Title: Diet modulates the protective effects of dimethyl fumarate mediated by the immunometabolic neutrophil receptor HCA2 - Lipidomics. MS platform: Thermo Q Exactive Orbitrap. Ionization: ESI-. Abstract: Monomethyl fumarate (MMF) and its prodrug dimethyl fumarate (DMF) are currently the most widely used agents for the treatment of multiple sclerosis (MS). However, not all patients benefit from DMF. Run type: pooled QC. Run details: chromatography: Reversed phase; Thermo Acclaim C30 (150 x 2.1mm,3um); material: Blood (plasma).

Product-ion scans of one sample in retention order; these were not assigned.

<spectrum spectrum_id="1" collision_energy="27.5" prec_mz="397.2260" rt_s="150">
<mz_values>59.0705 91.9728 91.9784 123.0188 205.9561 355.0504 397.2268</mz_values>
<intensity_values>0.04 0.10 0.10 0.04 0.05 0.05 1.00</intensity_values>
</spectrum>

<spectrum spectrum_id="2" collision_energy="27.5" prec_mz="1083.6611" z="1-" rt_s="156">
<mz_values>91.9766 224.0700 242.0805 279.2333 504.3104</mz_values>
<intensity_values>0.02 0.08 0.03 1.00 0.84</intensity_values>
</spectrum>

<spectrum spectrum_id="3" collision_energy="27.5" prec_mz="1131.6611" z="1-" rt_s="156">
<mz_values>85.9475 91.9733 91.9786 224.0704 242.0806 259.2446 272.0396 279.2341 303.2331 327.2335 433.8344 470.4180 504.3109 528.3094 552.3113 796.5323 1051.6074</mz_values>
<intensity_values>0.03 0.04 0.05 0.14 0.05 0.04 0.04 0.08 1.00 0.07 0.03 0.04 0.08 0.80 0.09 0.03 0.04</intensity_values>
</spectrum>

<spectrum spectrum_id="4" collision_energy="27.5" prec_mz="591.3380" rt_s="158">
<mz_values>91.9740 303.2327 304.2368 305.2399 306.2439 531.3214 547.1005</mz_values>
<intensity_values>0.49 0.62 1.00 0.85 0.71 0.54 0.24</intensity_values>
</spectrum>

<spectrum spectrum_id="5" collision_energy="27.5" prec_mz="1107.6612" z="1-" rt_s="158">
<mz_values>102.1244 216.1733 224.0701 242.0810 259.2429 279.2333 303.2332 504.3102 528.3101 528.3926 584.5038 592.2438 615.7004 710.5953 729.5180 877.7882</mz_values>
<intensity_values>0.01 0.02 0.22 0.07 0.05 1.00 0.98 0.87 0.83 0.03 0.02 0.02 0.02 0.02 0.02 0.02</intensity_values>
</spectrum>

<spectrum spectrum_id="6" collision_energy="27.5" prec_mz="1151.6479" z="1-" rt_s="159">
<mz_values>81.9125 89.0254 91.9741 102.9954 107.1403 112.1478 112.9873 181.9761 208.2653 279.2337 372.4423 504.3105 519.1382 685.1428 912.3655 978.0491</mz_values>
<intensity_values>0.04 0.06 0.11 0.04 0.04 0.04 1.00 0.04 0.04 0.15 0.05 0.20 0.05 0.04 0.05 0.05</intensity_values>
</spectrum>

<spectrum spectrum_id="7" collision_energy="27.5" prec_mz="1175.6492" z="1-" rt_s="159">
<mz_values>91.9746 98.0178 112.9869 1148.6122</mz_values>
<intensity_values>0.97 0.13 1.00 0.14</intensity_values>
</spectrum>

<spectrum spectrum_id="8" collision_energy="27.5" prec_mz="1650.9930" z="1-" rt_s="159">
<mz_values>147.0801 279.2339 303.2364 309.3265 504.3078 528.3093 996.0358 1041.0282 1315.8931</mz_values>
<intensity_values>0.26 0.88 0.82 0.36 1.00 0.82 0.54 0.46 0.63</intensity_values>
</spectrum>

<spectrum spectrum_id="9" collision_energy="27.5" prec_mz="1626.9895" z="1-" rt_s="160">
<mz_values>164.8487 213.2005 224.0713 279.2335 303.2330 321.8790 504.3103 528.3107 860.7780 1341.4314</mz_values>
<intensity_values>0.06 0.06 0.08 0.71 0.28 0.07 1.00 0.40 0.10 0.11</intensity_values>
</spectrum>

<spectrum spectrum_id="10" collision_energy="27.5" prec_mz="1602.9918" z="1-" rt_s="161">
<mz_values>110.8324 150.1751 187.2602 208.9464 213.1466 224.0695 230.7611 274.9132 279.2332 326.6986 360.2264 387.2988 504.2374 504.3106 673.3040 1018.3716 1588.1466</mz_values>
<intensity_values>0.02 0.02 0.02 0.02 0.02 0.03 0.02 0.03 0.87 0.03 0.03 0.03 0.06 1.00 0.03 0.03 0.04</intensity_values>
</spectrum>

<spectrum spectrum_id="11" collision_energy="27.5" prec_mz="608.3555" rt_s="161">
<mz_values>50.0603 89.0252 91.9745 164.9932 279.2319 290.9674 443.4638 504.3133</mz_values>
<intensity_values>0.02 1.00 0.09 0.03 0.17 0.03 0.03 0.04</intensity_values>
</spectrum>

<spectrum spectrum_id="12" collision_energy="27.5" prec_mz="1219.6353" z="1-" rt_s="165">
<mz_values>91.9756 112.9871 179.7881 180.0473 191.1744 428.0338 479.0977 511.0668 972.3378 1158.4512</mz_values>
<intensity_values>0.28 1.00 0.13 0.13 0.14 0.12 0.12 0.12 0.13 0.12</intensity_values>
</spectrum>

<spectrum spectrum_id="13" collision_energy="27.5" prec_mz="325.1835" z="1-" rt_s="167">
<mz_values>55.2405 59.8187 60.1318 77.3385 103.9315 198.7240 259.4250 325.1844</mz_values>
<intensity_values>0.02 0.02 0.01 0.02 0.02 0.02 0.02 1.00</intensity_values>
</spectrum>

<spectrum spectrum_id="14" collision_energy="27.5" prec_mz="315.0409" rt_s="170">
<mz_values>53.0128 115.9250 188.0276 227.0607 271.0511 289.0645 315.0417</mz_values>
<intensity_values>0.01 0.02 0.02 0.01 0.13 0.02 1.00</intensity_values>
</spectrum>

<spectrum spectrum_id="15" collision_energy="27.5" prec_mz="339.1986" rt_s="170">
<mz_values>51.9885 91.9769 100.0035 180.9743 214.1541 312.3893 339.2001</mz_values>
<intensity_values>0.02 0.07 0.02 0.02 0.02 0.02 1.00</intensity_values>
</spectrum>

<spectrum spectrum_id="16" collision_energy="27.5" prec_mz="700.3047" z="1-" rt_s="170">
<mz_values>50.9641 68.9276 91.9721 91.9779 108.9244 123.0622 358.8736 506.0669 522.1588 628.1395</mz_values>
<intensity_values>0.50 0.51 0.86 1.00 0.46 0.48 0.58 0.59 0.51 0.47</intensity_values>
</spectrum>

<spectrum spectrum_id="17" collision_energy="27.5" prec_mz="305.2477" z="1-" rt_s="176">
<mz_values>60.0229 91.9764 305.2490</mz_values>
<intensity_values>0.12 0.34 1.00</intensity_values>
</spectrum>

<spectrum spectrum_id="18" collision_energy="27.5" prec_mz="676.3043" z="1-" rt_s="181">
<mz_values>60.0511 62.8873 91.9717 91.9768 112.9870 421.4148 632.1851 645.3011</mz_values>
<intensity_values>0.26 0.27 0.32 1.00 0.32 0.32 0.33 0.40</intensity_values>
</spectrum>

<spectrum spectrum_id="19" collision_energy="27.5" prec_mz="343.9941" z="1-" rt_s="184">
<mz_values>91.9776 103.9217 104.9291 148.9230 158.9637 170.0917 212.0265 227.0442 227.9854 245.9949 254.0096 256.0146 300.0050 343.9942</mz_values>
<intensity_values>0.11 0.25 0.08 0.06 0.10 0.07 0.09 0.06 0.20 0.15 0.08 0.52 1.00 0.56</intensity_values>
</spectrum>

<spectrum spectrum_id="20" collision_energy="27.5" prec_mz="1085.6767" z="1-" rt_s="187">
<mz_values>91.9744 121.0346 127.9212 132.9165 224.0708 255.2326 305.2491 480.3106 530.3262 781.0056 943.9636</mz_values>
<intensity_values>0.24 0.07 0.09 0.08 0.17 0.81 1.00 0.83 0.90 0.09 0.12</intensity_values>
</spectrum>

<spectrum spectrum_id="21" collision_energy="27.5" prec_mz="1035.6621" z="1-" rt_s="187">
<mz_values>91.9772 224.0706 242.0802 255.2334 480.3101</mz_values>
<intensity_values>0.02 0.07 0.02 0.88 1.00</intensity_values>
</spectrum>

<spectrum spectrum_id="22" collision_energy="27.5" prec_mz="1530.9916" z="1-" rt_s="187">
<mz_values>161.1330 224.0699 242.0800 255.2057 255.2334 255.2614 467.4475 480.2388 480.3100 540.3305 923.3160</mz_values>
<intensity_values>0.01 0.06 0.02 0.02 0.73 0.02 0.01 0.02 1.00 0.01 0.01</intensity_values>
</spectrum>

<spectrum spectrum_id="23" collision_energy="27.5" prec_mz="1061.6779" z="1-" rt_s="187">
<mz_values>91.9768 108.9007 166.2177 224.0697 242.0812 255.2065 255.2334 281.2488 391.0764 394.2740 400.9483 480.2472 480.3100 506.3253 637.8019 979.9477</mz_values>
<intensity_values>0.02 0.02 0.02 0.03 0.04 0.02 0.54 1.00 0.02 0.02 0.02 0.02 0.57 0.44 0.02 0.02</intensity_values>
</spectrum>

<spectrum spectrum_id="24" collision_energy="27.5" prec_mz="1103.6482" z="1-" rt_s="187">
<mz_values>91.9725 91.9777 112.9873 180.2008 255.2333 480.3090 631.1387</mz_values>
<intensity_values>0.04 0.05 1.00 0.02 0.10 0.16 0.03</intensity_values>
</spectrum>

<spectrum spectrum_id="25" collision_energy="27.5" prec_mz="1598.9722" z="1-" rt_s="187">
<mz_values>112.9872 146.0520 149.2269 219.0247 255.2341 326.3801 393.3451 479.6930 480.3107 482.5654 509.0783 994.3736 1220.8055 1514.9821</mz_values>
<intensity_values>1.00 0.08 0.08 0.09 0.37 0.11 0.11 0.12 0.46 0.12 0.12 0.17 0.16 0.14</intensity_values>
</spectrum>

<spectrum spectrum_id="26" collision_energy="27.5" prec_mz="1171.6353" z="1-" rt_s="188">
<mz_values>91.9760 112.9872 173.1083 178.8169 198.1634 273.0016 480.3116 731.0927 732.2802</mz_values>
<intensity_values>0.52 1.00 0.08 0.09 0.10 0.08 0.10 0.10 0.09</intensity_values>
</spectrum>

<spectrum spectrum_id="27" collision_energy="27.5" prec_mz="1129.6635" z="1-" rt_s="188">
<mz_values>91.9718 91.9768 112.9868 140.8480 157.1750 329.8125 751.2798 852.9883</mz_values>
<intensity_values>0.16 0.26 1.00 0.16 0.15 0.18 0.16 0.17</intensity_values>
</spectrum>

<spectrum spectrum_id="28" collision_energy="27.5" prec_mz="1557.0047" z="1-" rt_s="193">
<mz_values>140.4313 163.1835 174.9837 218.1027 255.2334 281.2489 300.7602 371.5381 407.6644 419.2024 476.1701 480.3105 506.3242 570.9152</mz_values>
<intensity_values>0.05 0.05 0.07 0.06 0.72 0.42 0.07 0.09 0.08 0.08 0.11 1.00 0.48 0.10</intensity_values>
</spectrum>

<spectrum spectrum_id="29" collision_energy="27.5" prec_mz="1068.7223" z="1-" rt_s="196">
<mz_values>91.9738 91.9791 146.8815 224.0711 255.2335 288.2931 408.0214 431.4269 480.3099 513.3701 893.6594</mz_values>
<intensity_values>0.24 0.11 0.09 0.15 0.95 1.00 0.11 0.10 0.89 0.86 0.11</intensity_values>
</spectrum>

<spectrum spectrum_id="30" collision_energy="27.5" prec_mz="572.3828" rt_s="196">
<mz_values>69.0129 74.0375 91.9729 91.9787 128.1365 224.0698 242.0813 263.2269 287.2534 287.2589 287.2865 335.8890 512.3639</mz_values>
<intensity_values>0.01 0.01 0.03 0.03 0.02 0.09 0.02 0.01 0.03 0.02 1.00 0.02 0.28</intensity_values>
</spectrum>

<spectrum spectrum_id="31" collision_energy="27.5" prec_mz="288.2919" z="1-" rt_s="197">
<mz_values>51.0198 54.9445 69.0720 74.0581 91.9753 288.2929</mz_values>
<intensity_values>0.03 0.02 0.03 0.03 0.05 1.00</intensity_values>
</spectrum>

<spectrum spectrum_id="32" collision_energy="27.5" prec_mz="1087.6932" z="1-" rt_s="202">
<mz_values>91.9723 91.9772 162.1717 179.8069 224.0704 281.2488 281.2727 426.3753 469.1677 506.3257 558.2206 768.8291</mz_values>
<intensity_values>0.02 0.05 0.02 0.02 0.09 1.00 0.02 0.03 0.02 1.00 0.02 0.03</intensity_values>
</spectrum>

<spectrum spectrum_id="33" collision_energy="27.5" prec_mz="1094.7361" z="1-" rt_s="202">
<mz_values>91.9768 281.2492 288.2939 412.1839 506.3282 513.3700 600.0087 604.2928 609.2424</mz_values>
<intensity_values>0.76 0.84 1.00 0.15 0.89 0.79 0.17 0.15 0.17</intensity_values>
</spectrum>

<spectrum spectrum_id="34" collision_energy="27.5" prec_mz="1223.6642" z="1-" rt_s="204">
<mz_values>91.9713 91.9767 101.8786 112.9868 198.1576 280.7538 439.9588 1030.5603</mz_values>
<intensity_values>0.23 0.71 0.22 1.00 0.26 0.24 0.20 0.26</intensity_values>
</spectrum>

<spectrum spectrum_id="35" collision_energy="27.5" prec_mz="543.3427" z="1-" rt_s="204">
<mz_values>91.9751 152.9971 222.0182 254.0437 272.0545 288.2927 511.3182 543.3444</mz_values>
<intensity_values>0.01 0.06 0.03 0.04 0.01 1.00 0.03 0.10</intensity_values>
</spectrum>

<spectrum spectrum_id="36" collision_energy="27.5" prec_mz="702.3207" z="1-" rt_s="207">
<mz_values>79.0919 91.9722 91.9776 155.9149 181.2094 334.4112 336.1122 513.0794</mz_values>
<intensity_values>0.44 1.00 0.95 0.55 0.59 0.58 0.70 0.57</intensity_values>
</spectrum>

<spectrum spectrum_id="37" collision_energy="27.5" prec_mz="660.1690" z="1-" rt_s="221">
<mz_values>62.9591 66.9097 91.9729 91.9780 92.9957 511.1591 526.1807 540.1589 570.1724 602.1628</mz_values>
<intensity_values>0.03 0.06 0.08 0.05 0.03 0.20 0.28 0.05 0.44 1.00</intensity_values>
</spectrum>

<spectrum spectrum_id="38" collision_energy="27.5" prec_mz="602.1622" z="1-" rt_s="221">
<mz_values>68.9132 76.0177 91.9768 236.1132 365.1164 602.1621</mz_values>
<intensity_values>0.36 0.38 1.00 0.42 0.53 0.59</intensity_values>
</spectrum>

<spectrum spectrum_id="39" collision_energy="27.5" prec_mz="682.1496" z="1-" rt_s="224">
<mz_values>67.0630 91.9734 91.9787 230.0292 511.1576 526.1860 624.1434 655.7876</mz_values>
<intensity_values>0.14 0.43 0.23 0.17 0.17 0.25 1.00 0.18</intensity_values>
</spectrum>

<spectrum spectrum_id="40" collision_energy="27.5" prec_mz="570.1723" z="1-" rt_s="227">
<mz_values>54.0794 91.9725 91.9778 102.0698 243.1163 264.8947 283.2629 285.2737 390.8126 511.1585 526.1802</mz_values>
<intensity_values>0.15 0.39 0.26 0.15 0.19 0.17 0.20 0.24 0.22 1.00 0.47</intensity_values>
</spectrum>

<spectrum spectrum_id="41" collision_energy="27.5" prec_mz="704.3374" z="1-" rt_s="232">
<mz_values>58.0038 68.9151 91.9775 92.8892 112.9873 249.3108 275.9128 693.4593</mz_values>
<intensity_values>0.22 0.22 0.77 0.27 1.00 0.28 0.29 0.33</intensity_values>
</spectrum>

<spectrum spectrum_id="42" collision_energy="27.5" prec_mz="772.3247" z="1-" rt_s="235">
<mz_values>91.9777 112.9871 161.9080 320.9090 683.2734</mz_values>
<intensity_values>1.00 0.87 0.27 0.33 0.32</intensity_values>
</spectrum>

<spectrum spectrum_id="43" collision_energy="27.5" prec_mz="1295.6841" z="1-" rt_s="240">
<mz_values>91.9751 95.1174 112.9870 127.8251 188.9590 339.9363 664.5911</mz_values>
<intensity_values>0.24 0.08 1.00 0.08 0.09 0.09 0.09</intensity_values>
</spectrum>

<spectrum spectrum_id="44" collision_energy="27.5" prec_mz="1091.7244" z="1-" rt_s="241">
<mz_values>91.9742 224.0701 242.0801 283.2645 508.3412</mz_values>
<intensity_values>0.03 0.06 0.02 0.89 1.00</intensity_values>
</spectrum>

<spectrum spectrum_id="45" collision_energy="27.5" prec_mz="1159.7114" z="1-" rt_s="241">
<mz_values>91.9746 112.0868 112.9872 208.7862 227.9609 283.2642 371.9734 444.9935 508.3416 822.0785 942.1223</mz_values>
<intensity_values>0.15 0.02 1.00 0.02 0.02 0.17 0.02 0.02 0.22 0.02 0.02</intensity_values>
</spectrum>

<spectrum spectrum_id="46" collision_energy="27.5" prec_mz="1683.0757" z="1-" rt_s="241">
<mz_values>117.2594 123.6165 135.9089 281.1506 283.2644 308.7161 362.8875 439.0334 508.3408 509.3472 538.1138 1103.0483 1542.9178</mz_values>
<intensity_values>0.08 0.08 0.10 0.12 0.62 0.12 0.13 0.13 1.00 0.20 0.16 0.16 0.17</intensity_values>
</spectrum>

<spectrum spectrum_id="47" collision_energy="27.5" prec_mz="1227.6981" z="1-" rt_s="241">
<mz_values>91.9742 112.9872 180.9738 243.1665 283.2660 352.8098 508.3404 1075.1984</mz_values>
<intensity_values>0.27 1.00 0.05 0.03 0.04 0.03 0.10 0.04</intensity_values>
</spectrum>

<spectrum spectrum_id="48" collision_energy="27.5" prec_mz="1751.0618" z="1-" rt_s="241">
<mz_values>180.9741 209.1842 283.2654 315.0453 356.4335 397.9117 508.3441 668.8354 1330.0963 1564.8020</mz_values>
<intensity_values>0.32 0.23 0.34 0.25 0.25 0.26 1.00 0.31 0.37 0.40</intensity_values>
</spectrum>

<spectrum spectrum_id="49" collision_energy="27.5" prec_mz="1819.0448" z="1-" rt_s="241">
<mz_values>126.4659 129.9218 145.8867 153.7440 247.7437 248.9582 265.1148 298.4909 318.5154 353.8684 500.6372 512.8192 522.9662 1373.5549 1698.3843</mz_values>
<intensity_values>0.38 0.40 0.38 0.40 0.59 0.58 0.58 0.66 0.62 0.62 0.74 0.74 0.76 1.00 0.93</intensity_values>
</spectrum>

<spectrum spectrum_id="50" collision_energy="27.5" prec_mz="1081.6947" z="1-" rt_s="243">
<mz_values>91.9757 107.9869 206.8758 236.7960 256.9112 283.2648 403.2429 506.7952 508.3401 652.8845 754.6011 778.4361 992.6453</mz_values>
<intensity_values>0.65 0.10 0.11 0.12 0.13 0.88 0.10 0.13 1.00 0.13 0.15 0.13 0.12</intensity_values>
</spectrum>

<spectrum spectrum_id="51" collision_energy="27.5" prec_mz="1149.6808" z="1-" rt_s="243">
<mz_values>91.9713 91.9775 102.9581 198.8371 508.3408 909.8110 1103.1125</mz_values>
<intensity_values>0.25 1.00 0.67 0.16 0.21 0.18 0.18</intensity_values>
</spectrum>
